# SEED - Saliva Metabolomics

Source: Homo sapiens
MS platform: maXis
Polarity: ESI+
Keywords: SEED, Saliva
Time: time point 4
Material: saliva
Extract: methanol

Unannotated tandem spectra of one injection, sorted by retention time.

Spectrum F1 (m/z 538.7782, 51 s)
mz,intensity
70.0661,214
126.0558,66
127.0871,987
128.0902,75
129.1028,201
147.0771,121
155.0821,999
156.0855,93
198.1248,96
226.1196,362
244.1300,398
252.1350,127
283.1412,147
340.1631,158
409.1834,65
413.2139,73
461.7414,229
462.2423,155

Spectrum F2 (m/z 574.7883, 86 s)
mz,intensity
70.0651,104
127.0874,912
129.1029,111
147.0772,126
155.0824,999
156.0871,120
226.1189,371
244.1297,416
252.1335,165
449.2269,110
497.7499,174
498.2517,169
526.2650,73
528.7319,84
543.2811,93
571.7467,90
572.2463,132
572.7518,83

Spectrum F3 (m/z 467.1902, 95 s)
mz,intensity
127.0879,460
155.0819,435
244.1279,300
288.1151,999
332.1343,499
379.1560,294
388.1558,446
394.1554,255
403.1607,609
403.6583,290
429.6756,327
435.6753,275
436.1672,274
444.6783,750
445.1771,468
458.6778,805
459.1808,499
467.1898,749

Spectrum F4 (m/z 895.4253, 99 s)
mz,intensity
127.0867,29
155.0812,64
244.1295,106
269.1627,28
323.1687,33
331.1648,37
380.1957,52
437.2143,29
498.2288,29
508.2520,28
546.2175,33
565.2749,98
634.2920,54
635.2885,67
652.3035,206
653.3016,68
741.3536,47
895.4238,999

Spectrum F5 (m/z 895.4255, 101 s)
mz,intensity
127.0879,58
155.0818,86
244.1290,122
323.1705,41
331.1620,50
380.1945,70
437.2143,34
498.2309,32
541.2725,37
548.2458,30
565.2710,81
634.2911,63
635.2798,81
652.3057,210
653.3043,71
741.3558,63
878.4062,29
895.4246,999

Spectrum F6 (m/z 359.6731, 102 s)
mz,intensity
70.0666,54
93.0450,51
110.0718,999
119.0513,49
120.0808,348
129.1027,88
136.0767,158
152.0852,49
155.0809,53
166.0625,72
176.1172,126
179.0933,54
194.0921,64
197.1036,102
225.0965,85
231.1252,161
232.1280,49
267.1095,49

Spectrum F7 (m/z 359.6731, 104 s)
mz,intensity
93.0449,78
110.0719,999
111.0751,61
120.0814,315
129.0998,62
136.0769,211
152.0837,67
155.0893,54
176.1185,56
179.0910,59
197.1037,93
207.0875,75
212.1188,65
225.0995,102
226.1211,53
231.1243,127
239.1165,71
267.1086,104

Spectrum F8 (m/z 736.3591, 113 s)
mz,intensity
110.0717,239
197.1036,123
214.1295,90
257.1254,98
258.1088,113
496.2609,68
526.2375,65
585.2958,131
585.7992,77
599.2953,138
599.7968,73
607.8104,93
608.3127,69
663.3232,138
663.8273,80
727.8480,143
728.3490,115
736.3572,999

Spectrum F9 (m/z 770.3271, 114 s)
mz,intensity
72.0824,229
131.0836,241
159.0763,632
159.1131,223
175.1192,189
203.0635,169
215.1017,267
240.1338,587
302.1371,351
373.1726,422
406.2050,231
460.2038,245
463.2247,634
591.2836,253
592.2875,228
720.3239,434
761.3245,212
770.3256,999

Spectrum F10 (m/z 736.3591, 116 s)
mz,intensity
110.0716,111
197.1039,117
214.1290,103
257.1235,127
258.1094,76
412.1943,61
496.2620,61
585.2990,104
585.7999,64
599.2950,79
607.8087,104
663.3240,134
663.8250,93
664.3320,59
727.8469,140
728.3450,117
728.8477,59
736.3585,999

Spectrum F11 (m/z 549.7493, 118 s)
mz,intensity
70.0654,226
101.0689,80
127.0875,835
128.0896,78
147.0753,245
155.0815,999
156.0845,56
193.0976,50
195.1150,57
226.1183,77
244.1290,843
245.1341,59
252.1333,106
416.1758,60
424.1841,132
464.1929,56
472.7141,233
473.2146,109

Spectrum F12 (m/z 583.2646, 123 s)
mz,intensity
70.0663,78
127.0868,322
130.0497,109
140.0687,102
147.0758,384
155.0811,317
226.1222,73
227.1031,100
243.1467,67
244.1290,999
245.1333,151
252.1311,109
269.1621,78
323.1742,69
324.1207,217
354.1768,68
508.2520,72
535.7363,63

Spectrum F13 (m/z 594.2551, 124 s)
mz,intensity
70.0653,114
127.0867,999
128.0913,92
140.0678,81
147.0772,116
155.0822,840
156.0879,68
226.1223,90
227.1059,64
244.1292,395
252.1338,119
323.1743,71
380.1938,81
517.2171,71
520.7510,78
521.2524,67
526.2614,65
594.2548,85

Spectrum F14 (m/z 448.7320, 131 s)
mz,intensity
70.0660,270
126.0546,64
127.0868,999
128.0891,128
129.1021,52
147.0773,64
155.0815,930
156.0845,75
244.1293,104
291.1416,64
292.1288,60
323.1707,96
371.6962,57
388.1984,220
389.1904,131
402.2124,131
420.2183,180
421.2219,64

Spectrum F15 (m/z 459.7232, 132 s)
mz,intensity
70.0645,259
127.0864,519
155.0815,363
244.1288,313
280.1205,343
335.1544,999
335.6529,757
344.1593,410
383.6797,244
393.1856,248
425.2003,270
434.2028,727
434.7062,587
448.2010,620
448.7002,393
456.7153,672
457.2177,545
459.7249,920

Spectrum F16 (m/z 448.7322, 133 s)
mz,intensity
70.0657,203
127.0863,999
128.0890,124
155.0815,826
156.0840,78
195.1131,48
244.1291,96
252.1350,65
291.1422,89
292.1268,50
323.1701,95
343.1729,71
371.6918,57
388.1951,254
389.1820,130
402.2081,109
420.2211,219
421.2228,57

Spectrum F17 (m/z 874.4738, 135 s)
mz,intensity
127.0869,30
155.0813,106
195.1128,24
244.1294,25
252.1334,91
283.1755,28
349.1864,74
380.2282,104
381.2324,21
477.2802,165
478.2827,49
503.2581,22
623.3480,80
631.3541,130
632.3572,41
720.4016,157
721.4042,61
874.4728,999

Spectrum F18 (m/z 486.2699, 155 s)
mz,intensity
70.0662,299
98.0610,163
126.0557,291
127.0873,983
129.1030,356
147.0769,131
155.0821,999
156.0851,99
167.1189,129
186.1248,242
195.1135,219
244.1302,568
252.1349,183
283.1777,528
312.1805,94
380.2300,579
381.2330,146
477.2828,153

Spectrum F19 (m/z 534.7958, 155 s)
mz,intensity
70.0661,147
98.0609,114
126.0558,257
127.0873,677
129.1030,155
155.0822,999
167.1183,128
195.1135,240
244.1302,361
252.1353,239
283.1778,296
349.1877,107
360.7060,110
380.2304,469
409.2325,120
457.7588,131
477.2826,185
526.2991,147

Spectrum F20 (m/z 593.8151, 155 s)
mz,intensity
70.0663,252
126.0560,124
127.0874,187
129.1031,219
147.0772,167
155.0821,255
157.0976,999
158.1006,109
185.0928,409
195.1137,124
216.0993,110
226.1193,141
244.1302,593
283.1768,272
341.1832,457
380.2285,325
438.2364,204
550.2971,134

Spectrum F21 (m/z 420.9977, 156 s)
mz,intensity
70.0687,999
112.0917,290
115.0915,348
127.0919,676
147.0826,172
155.0881,164
167.1251,160
185.1105,743
194.1366,195
195.1210,611
212.1481,121
226.1283,162
237.1441,203
244.1392,565
254.1712,628
282.1671,187
324.1784,145
341.1984,493

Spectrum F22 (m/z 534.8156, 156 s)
mz,intensity
70.0686,178
98.0645,122
126.0603,267
127.0919,748
129.1077,164
155.0879,999
167.1248,123
186.1317,120
195.1209,250
244.1392,385
252.1442,254
283.1880,322
360.7199,116
380.2443,499
381.2471,119
457.7761,124
477.3002,192
526.3182,163

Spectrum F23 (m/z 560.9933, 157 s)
mz,intensity
70.0686,361
126.0601,110
127.0919,740
129.1078,263
155.0878,473
167.1243,95
186.1310,110
195.1206,173
226.1278,255
237.1445,97
244.1390,314
254.1711,137
283.1519,145
283.1872,148
341.1965,285
380.2440,157
408.2501,104
560.9935,999

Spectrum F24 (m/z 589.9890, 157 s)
mz,intensity
70.0686,515
115.0914,155
126.0604,207
127.0920,830
129.1076,479
147.0825,336
155.0878,863
157.1035,680
185.0996,279
186.1316,178
195.1210,211
198.1316,195
226.1275,546
244.1389,999
252.1444,204
283.1519,330
283.1873,348
380.2427,398

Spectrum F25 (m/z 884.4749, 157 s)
mz,intensity
147.0821,140
157.1035,248
185.0996,175
244.1389,999
245.1421,135
283.1875,75
354.1909,56
380.2433,121
467.2784,101
692.3986,49
749.4214,56
762.9085,101
763.4102,82
792.4282,70
792.9293,52
875.9625,57
876.4644,53
884.4742,928

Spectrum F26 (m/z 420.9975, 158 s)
mz,intensity
70.0688,766
98.0644,170
112.0919,165
115.0914,181
126.0602,244
127.0917,999
129.1073,335
155.0877,519
167.1248,165
185.1104,431
186.1308,252
195.1209,481
244.1384,393
254.1709,420
283.1866,385
341.1968,305
380.2430,324
398.2538,159

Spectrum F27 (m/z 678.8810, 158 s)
mz,intensity
70.0686,297
127.0918,410
129.1076,617
147.0824,207
155.0878,517
157.1035,999
185.0993,395
186.1317,198
195.1207,139
226.1279,492
244.1391,854
245.1418,137
252.1447,146
283.1511,302
283.1873,296
380.2411,283
565.3311,192
662.3853,209

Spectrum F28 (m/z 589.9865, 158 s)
mz,intensity
70.0686,501
115.0915,210
126.0602,183
127.0917,999
129.1075,470
147.0823,172
155.0877,988
157.1034,320
195.1208,206
198.1317,213
226.1275,604
244.1389,511
252.1441,215
266.1240,165
283.1512,385
283.1876,273
380.2426,353
390.2607,249

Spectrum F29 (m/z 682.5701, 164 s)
mz,intensity
70.0623,279
98.0554,141
126.0490,277
127.0804,680
129.0958,321
155.0740,999
157.0893,409
185.0826,143
186.1144,152
195.1030,272
226.1076,280
244.1171,477
252.1215,291
283.1261,179
283.1620,332
380.2092,417
477.2554,155
629.6389,149

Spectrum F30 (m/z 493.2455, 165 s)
mz,intensity
70.0622,652
84.0407,111
98.0556,287
115.0814,132
126.0492,390
127.0806,999
129.0962,292
155.0739,907
167.1099,182
195.1020,245
198.1120,119
226.1077,226
244.1171,126
252.1208,155
266.0997,164
283.1261,113
283.1629,160
380.2105,163

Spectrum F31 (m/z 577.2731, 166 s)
mz,intensity
70.0620,320
126.0476,207
127.0794,788
129.0945,173
155.0724,999
167.1078,107
195.1011,175
213.1105,108
226.1055,305
252.1189,232
283.1229,181
283.1600,127
349.1645,132
380.2040,115
403.1945,198
451.7169,130
500.2408,208
500.7433,124

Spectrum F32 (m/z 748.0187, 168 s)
mz,intensity
70.0621,308
98.0550,144
126.0488,321
127.0803,722
129.0956,332
155.0736,999
167.1092,157
195.1024,254
226.1064,415
244.1162,250
252.1209,283
266.1002,140
283.1253,319
283.1608,204
341.1642,194
380.2073,343
477.2531,168
639.2855,194

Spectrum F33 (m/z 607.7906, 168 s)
mz,intensity
70.0622,775
115.0810,291
126.0488,308
127.0801,561
129.0962,523
141.0951,470
155.0737,634
169.0887,381
186.1137,229
195.1026,317
198.1129,295
226.1062,999
243.1319,229
244.1167,300
283.1258,538
283.1612,421
380.1778,234
380.2076,400

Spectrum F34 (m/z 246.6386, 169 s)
mz,intensity
70.0614,204
86.0932,806
95.0563,232
112.0814,323
115.0812,327
120.0760,636
127.0813,159
138.0556,260
140.0741,546
158.0853,335
166.0788,173
172.0996,147
173.0822,201
175.1108,165
180.0676,182
197.0937,555
215.1049,152
232.1291,999

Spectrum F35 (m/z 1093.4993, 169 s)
mz,intensity
138.0493,68
155.0746,70
204.0771,68
214.1208,63
226.1086,64
244.1186,266
331.1463,66
380.2106,98
477.2564,59
599.2682,62
663.2961,73
727.3219,108
727.8220,63
755.8287,140
756.3329,104
804.3536,73
804.8541,65
1093.4999,999

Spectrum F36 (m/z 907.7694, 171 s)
mz,intensity
70.0636,155
155.0763,226
157.0920,372
185.0859,207
226.1110,340
244.1209,555
283.1306,271
283.1669,249
380.2152,474
457.7419,172
477.2623,203
598.8022,206
599.3039,156
623.3295,196
720.3773,201
762.8538,172
817.4261,169
907.7681,999

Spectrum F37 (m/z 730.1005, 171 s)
mz,intensity
70.0634,209
126.0511,198
127.0824,352
129.0983,119
147.0713,241
155.0766,586
157.0918,117
167.1126,94
195.1062,153
226.1108,209
244.1207,999
245.1238,138
252.1255,180
283.1302,138
283.1664,144
331.1496,140
380.2144,240
477.2597,94

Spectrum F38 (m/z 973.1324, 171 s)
mz,intensity
70.0636,160
126.0504,204
127.0824,526
155.0763,999
157.0919,194
185.0862,141
195.1063,171
226.1104,245
244.1208,594
252.1257,450
283.1314,232
283.1671,158
349.1751,181
380.2163,351
921.4395,152
921.7749,186
922.1100,175
973.1310,460

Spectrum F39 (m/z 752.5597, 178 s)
mz,intensity
70.0625,403
101.0670,229
115.0820,265
126.0495,261
127.0815,372
129.0970,265
155.0746,561
195.1049,254
198.1149,246
226.1091,999
252.1242,198
266.1021,304
283.1277,476
283.1642,162
323.1570,210
354.1605,269
380.1786,246
380.2096,262

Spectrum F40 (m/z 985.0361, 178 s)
mz,intensity
70.0629,253
115.0817,211
127.0805,203
155.0744,294
198.1152,221
226.1090,999
244.1185,363
283.1278,302
297.1422,257
354.1599,425
380.2112,330
786.0462,416
786.3804,554
786.7147,370
884.7562,450
885.0931,702
885.4269,518
885.7603,309

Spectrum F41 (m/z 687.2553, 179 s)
mz,intensity
70.0618,164
115.0796,128
129.0949,111
133.0527,196
136.0677,999
137.0700,115
155.0721,161
157.0878,150
226.1051,406
248.0729,300
249.1447,868
250.1485,141
251.0870,148
277.1376,545
278.1413,131
279.0804,316
283.1236,148
411.1261,307

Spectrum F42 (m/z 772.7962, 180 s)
mz,intensity
70.0616,353
115.0799,250
129.0946,277
155.0721,236
157.0877,672
185.0809,333
186.1122,191
198.1119,256
226.1049,999
244.1143,245
283.1231,262
283.1590,197
297.1374,217
337.1305,202
341.1612,347
354.1554,253
380.2039,233
451.2379,268

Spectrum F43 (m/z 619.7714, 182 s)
mz,intensity
70.0705,623
84.0506,208
101.0778,206
115.0941,350
141.1116,460
155.0922,222
169.1084,390
195.1252,177
198.1370,271
226.1334,999
243.1602,201
244.1454,184
283.1587,357
323.1914,194
337.1729,192
341.2065,184
354.1996,250
380.2181,215

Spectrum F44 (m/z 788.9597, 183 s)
mz,intensity
70.0703,360
115.0945,276
126.0626,207
127.0956,315
129.1107,179
141.1118,200
155.0922,471
157.1078,250
169.1083,234
198.1367,258
226.1334,999
244.1443,393
283.1586,242
297.1744,246
337.1728,176
354.2012,290
380.2527,230
451.2935,220

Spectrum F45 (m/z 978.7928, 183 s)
mz,intensity
157.1077,276
185.1039,201
198.1367,231
226.1336,999
244.1451,964
297.1754,374
337.1714,217
354.2000,649
380.2522,256
451.2593,394
451.2913,222
709.4237,213
884.8527,235
885.1885,315
885.5229,298
915.0512,433
915.5531,396
916.0543,235

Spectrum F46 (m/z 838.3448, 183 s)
mz,intensity
70.0703,424
115.0940,250
126.0633,409
127.0947,457
129.1105,271
155.0912,834
157.1075,299
183.1613,261
195.1259,364
226.1336,999
244.1446,379
252.1497,334
266.1310,488
283.1576,332
341.2038,554
354.1997,430
363.1886,275
451.2927,334

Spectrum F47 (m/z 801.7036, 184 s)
mz,intensity
70.0684,451
115.0918,278
126.0600,264
127.0919,385
155.0882,615
157.1036,214
195.1205,298
198.1323,211
226.1284,999
244.1398,206
252.1444,263
283.1516,307
297.1680,241
354.1917,348
451.2809,269
656.0417,287
656.3773,343
786.4495,225

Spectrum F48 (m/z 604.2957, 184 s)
mz,intensity
70.0687,633
101.0762,223
115.0917,374
127.0921,253
133.0669,316
136.0816,870
141.1088,315
155.0878,269
169.1045,431
213.1310,242
226.1280,999
231.0710,226
248.0990,322
283.1516,310
323.1836,248
337.1660,246
354.1929,191
380.2101,198

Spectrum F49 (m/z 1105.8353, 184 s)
mz,intensity
155.0882,348
226.1281,713
283.1527,230
354.1915,627
843.1337,256
843.4664,376
843.8010,276
922.4362,282
939.5236,508
940.0262,440
940.5309,278
1072.2549,235
1072.5865,371
1072.9226,313
1087.6056,787
1088.1073,999
1088.6050,441
1089.1045,240

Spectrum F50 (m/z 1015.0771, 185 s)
mz,intensity
127.0916,220
155.0883,486
226.1281,394
244.1401,263
252.1447,200
297.1678,164
354.1905,267
451.2848,164
548.3397,224
626.6880,104
627.0195,116
791.4734,189
937.5362,123
938.0367,129
939.5258,229
940.0258,238
940.5267,150
1015.0757,999

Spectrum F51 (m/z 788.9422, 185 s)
mz,intensity
70.0687,355
115.0914,217
126.0608,229
127.0919,417
155.0879,614
157.1033,240
169.1039,170
195.1213,220
198.1322,232
213.1331,336
226.1286,999
252.1443,177
283.1522,294
297.1693,205
323.1851,170
354.1919,278
451.2487,181
451.2809,164

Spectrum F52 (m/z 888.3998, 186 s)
mz,intensity
136.0805,184
202.0890,584
248.0957,115
249.1680,98
277.1637,114
279.1064,87
337.1621,86
365.1572,999
366.1601,190
411.1640,197
433.2219,72
450.2494,72
478.2444,405
479.2475,106
524.2509,100
641.3114,149
756.3419,75
888.3983,248

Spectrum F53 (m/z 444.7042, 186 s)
mz,intensity
87.0585,61
88.0428,44
115.0546,85
119.0530,59
133.0655,190
136.0802,999
137.0834,107
157.0662,167
167.0507,57
174.0929,125
185.0623,186
202.0886,720
203.0914,69
213.0579,55
231.0696,53
249.1680,89
320.1347,107
365.1564,141

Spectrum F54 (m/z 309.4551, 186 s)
mz,intensity
86.0986,77
107.0531,999
108.0566,70
110.0757,216
119.0528,70
136.0800,246
146.0665,57
147.0512,89
229.0374,71
247.0491,50
257.1155,60
261.1162,87
263.0452,54
270.1230,121
271.0517,51
283.1189,131
292.1313,72
305.1298,135

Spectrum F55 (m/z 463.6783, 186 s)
mz,intensity
89.0635,180
107.0524,341
136.0800,367
257.1129,174
261.1171,545
270.1205,767
279.1277,213
318.1398,492
325.1282,176
326.1358,214
329.1315,252
346.6519,999
347.1527,436
361.6559,724
362.1585,226
419.1729,489
419.6715,402
455.1651,180

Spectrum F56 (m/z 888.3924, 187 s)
mz,intensity
136.0793,272
202.0876,641
226.1244,89
248.0937,135
249.1671,125
277.1620,119
279.1052,87
320.1320,79
365.1550,999
366.1577,224
411.1616,197
433.2220,72
450.2458,74
478.2408,343
479.2397,85
524.2474,108
641.3072,142
888.3917,242

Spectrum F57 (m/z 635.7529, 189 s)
mz,intensity
129.1050,164
175.1228,323
254.0839,180
268.0989,133
288.2087,181
435.2802,374
445.7496,155
494.2569,274
494.7584,145
528.7690,105
529.2657,128
537.7745,999
538.2755,643
538.7770,177
563.3760,213
586.7638,507
587.2648,292
587.7672,118

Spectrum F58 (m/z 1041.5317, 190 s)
mz,intensity
115.0897,120
155.0849,217
213.1277,999
226.1236,566
243.1502,121
270.1510,305
283.1462,239
297.1614,229
354.1847,442
380.2379,105
451.2381,443
495.2654,534
496.2689,149
676.3512,106
733.3774,145
747.3918,180
945.4979,361
946.4969,172

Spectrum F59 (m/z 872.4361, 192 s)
mz,intensity
70.0676,264
101.0735,207
126.0577,243
127.0891,360
136.0783,283
155.0850,525
213.1273,710
226.1230,999
244.1332,263
249.1651,271
270.1492,222
283.1469,347
297.1596,204
354.1840,307
380.2015,212
451.2396,284
480.2223,245
495.2668,282

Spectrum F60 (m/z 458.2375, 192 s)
mz,intensity
86.0988,110
136.0788,999
137.0820,100
182.0854,48
249.1649,213

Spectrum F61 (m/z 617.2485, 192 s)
mz,intensity
86.0989,238
120.0837,500
166.0899,463
185.1689,999
186.1718,118
199.0748,105
202.0871,76
203.0706,80
213.1643,329
231.1187,90
276.1400,181
277.1237,209
286.1089,92
314.1057,103
400.1546,71
428.1503,78
432.1450,76
602.2181,79

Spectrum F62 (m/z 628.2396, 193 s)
mz,intensity
70.0673,108
72.0836,103
86.0991,310
101.0722,59
120.0836,147
129.1057,115
166.0903,150
167.0889,47
185.1689,999
186.1730,137
201.1279,72
213.1661,277
226.1216,104
244.1340,93
276.1428,51
422.1415,70
514.2017,65
596.2057,99

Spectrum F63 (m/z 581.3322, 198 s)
mz,intensity
70.0671,117
126.0576,74
195.1164,105
197.1061,102
213.1407,90
214.1327,159
247.1700,102
261.1670,301
279.1383,999
280.1424,172
295.6963,103
299.2233,97
309.6941,414
310.1953,162
327.2198,323
358.2213,149
424.2674,95
544.2842,71

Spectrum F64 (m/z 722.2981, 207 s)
mz,intensity
86.0981,81
133.0629,417
136.0780,999
137.0812,102
185.0589,91
202.0857,71
213.0539,152
221.0960,96
230.0805,122
231.0649,301
233.0960,78
248.0913,514
249.1637,135
251.1062,143
279.1015,275
336.1246,193
393.1446,77
411.1555,163

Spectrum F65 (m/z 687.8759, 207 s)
mz,intensity
70.0668,33
155.0829,28
229.1583,120
252.1380,25
268.1443,42
286.1836,26
358.1909,24
383.2339,54
434.2368,33
434.7409,22
480.2872,144
481.2905,38
496.7636,62
497.2637,31
618.3208,49
631.3324,58
631.8320,36
687.8748,999

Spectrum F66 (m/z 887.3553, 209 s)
mz,intensity
86.0987,72
157.1000,113
185.0950,244
219.1372,133
244.0961,58
311.1758,66
316.1913,999
317.1948,169
339.1715,102
359.1245,48
403.2242,263
408.1938,55
425.2100,65
453.2156,99
582.2601,132
697.2865,81
796.3567,48
838.3640,45

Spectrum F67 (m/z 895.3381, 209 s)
mz,intensity
86.0985,139
185.0950,247
219.1374,182
316.1914,958
317.1947,164
339.1728,145
403.2234,270
453.2157,140
582.2575,155
837.8394,160
846.3491,999
846.8488,832
847.3527,405
847.8516,166
849.3546,558
849.8589,452
850.3591,197
895.3373,374

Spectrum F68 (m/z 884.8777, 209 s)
mz,intensity
86.0981,70
157.1003,111
185.0951,252
219.1372,136
228.1388,48
244.0970,55
311.1751,73
316.1910,999
317.1941,170
339.1707,86
359.1263,50
403.2240,252
404.2258,52
408.1945,58
425.2119,63
453.2148,92
582.2594,136
697.2848,89

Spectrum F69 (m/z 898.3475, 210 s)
mz,intensity
86.0988,178
185.0947,205
316.1915,966
317.1943,158
339.1721,153
403.2236,299
582.2571,206
846.3492,999
846.8500,803
847.3508,385
847.8509,158
849.3566,618
849.8585,565
850.3601,239
895.3392,396
895.8405,396
896.3395,237
898.3472,527

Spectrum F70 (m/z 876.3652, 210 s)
mz,intensity
70.0670,64
86.0987,78
157.1000,159
185.0952,297
219.1376,172
244.0970,72
298.1808,67
311.1760,90
316.1915,999
317.1942,165
339.1710,108
359.1266,62
403.2239,260
408.1927,66
453.2143,117
582.2593,168
697.2875,113
796.3586,64

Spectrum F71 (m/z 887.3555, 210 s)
mz,intensity
70.0677,79
86.0989,66
157.1004,162
185.0951,248
219.1371,160
244.0967,77
244.1329,61
311.1749,71
316.1912,999
317.1941,172
339.1739,86
403.2245,228
404.2281,63
408.1938,70
425.2136,64
453.2131,99
582.2580,122
697.2869,102

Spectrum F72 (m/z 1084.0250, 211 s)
mz,intensity
86.0983,153
147.0786,165
226.1225,276
244.0966,127
244.1331,999
339.1714,189
380.2362,218
453.2148,196
582.2595,338
623.3599,197
697.2857,224
740.3950,171
748.7297,240
749.0634,211
749.3993,181
796.3569,157
932.9988,238
933.4973,241

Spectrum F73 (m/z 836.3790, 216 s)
mz,intensity
86.0984,92
157.0987,140
185.0955,302
216.1004,104
219.1371,156
244.0963,112
311.1761,110
316.1909,999
317.1948,114
339.1707,173
359.1261,107
403.2243,258
408.1937,86
453.2124,165
582.2595,259
680.2596,95
697.2883,236
796.3525,123

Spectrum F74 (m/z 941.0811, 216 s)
mz,intensity
86.0983,123
147.0783,87
167.0831,79
185.0954,94
226.1221,92
244.1329,999
245.1363,110
311.1750,94
339.1713,101
428.2196,97
453.2168,123
467.2299,81
485.2422,204
582.2576,190
697.2866,96
710.3544,288
711.3536,115
903.4040,122
